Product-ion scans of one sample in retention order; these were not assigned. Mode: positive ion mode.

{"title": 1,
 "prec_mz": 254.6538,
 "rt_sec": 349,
 "mzs": [119.083, 150.065, 181.054, 198.114, 207.126, 214.921, 216.129, 224.128, 225.141, 234.946],
 "intensities": [795, 630, 650, 844, 989, 621, 805, 597, 999, 699]}

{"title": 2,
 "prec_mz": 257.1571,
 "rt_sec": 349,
 "mzs": [109.102, 133.102, 161.134, 185.047, 206.115, 213.085, 218.934, 224.131, 225.134, 234.940],
 "intensities": [521, 824, 627, 532, 616, 663, 623, 572, 999, 616]}

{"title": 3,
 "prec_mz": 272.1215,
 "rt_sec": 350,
 "mzs": [134.067, 139.048, 177.092, 202.950, 206.115, 215.124, 221.927, 230.933, 239.943, 251.911],
 "intensities": [503, 542, 519, 527, 573, 511, 991, 999, 550, 581]}

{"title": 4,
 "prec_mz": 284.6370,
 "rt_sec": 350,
 "mzs": [121.102, 134.941, 158.090, 199.070, 215.126, 218.125, 224.126, 225.137, 233.133, 244.926],
 "intensities": [385, 362, 438, 447, 418, 424, 999, 803, 708, 372]}

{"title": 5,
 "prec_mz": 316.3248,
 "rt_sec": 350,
 "mzs": [106.088, 109.109, 162.064, 185.915, 253.110, 260.920, 261.920, 273.881, 292.895, 316.321],
 "intensities": [999, 341, 336, 331, 350, 331, 341, 318, 318, 677]}

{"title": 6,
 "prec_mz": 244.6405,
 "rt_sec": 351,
 "mzs": [111.084, 147.125, 162.138, 162.947, 176.098, 184.093, 204.953, 212.920, 213.093, 224.125],
 "intensities": [546, 562, 546, 890, 546, 562, 656, 554, 656, 999]}

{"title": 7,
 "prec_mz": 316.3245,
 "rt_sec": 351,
 "mzs": [99.057, 106.085, 109.104, 134.942, 151.108, 184.898, 251.905, 272.306, 298.927, 316.323],
 "intensities": [293, 999, 316, 400, 293, 335, 316, 311, 335, 632]}

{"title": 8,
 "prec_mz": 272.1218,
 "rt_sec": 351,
 "mzs": [97.994, 117.999, 171.086, 191.946, 195.050, 200.950, 204.936, 206.126, 206.935, 233.084],
 "intensities": [612, 999, 654, 999, 586, 646, 620, 586, 879, 594]}

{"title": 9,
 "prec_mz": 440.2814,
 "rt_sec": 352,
 "mzs": [137.093, 173.125, 178.171, 294.867, 299.263, 312.884, 320.890, 330.035, 393.803, 429.254],
 "intensities": [365, 370, 398, 370, 999, 370, 392, 365, 370, 408]}

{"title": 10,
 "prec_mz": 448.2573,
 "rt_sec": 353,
 "mzs": [132.012, 133.103, 234.926, 253.914, 310.109, 350.153, 352.144, 365.371, 388.230, 422.208],
 "intensities": [999, 572, 590, 572, 599, 608, 608, 599, 745, 572]}

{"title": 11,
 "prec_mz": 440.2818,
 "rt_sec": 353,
 "mzs": [137.133, 168.847, 198.063, 299.259, 300.269, 321.893, 331.961, 355.866, 374.134, 424.997],
 "intensities": [412, 391, 433, 999, 664, 468, 454, 391, 412, 454]}

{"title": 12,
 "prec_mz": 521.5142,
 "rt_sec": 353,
 "mzs": [397.770, 418.788, 426.969, 442.487, 442.984, 451.513, 456.806, 471.231, 499.522, 507.497],
 "intensities": [450, 381, 387, 999, 404, 393, 502, 421, 393, 664]}
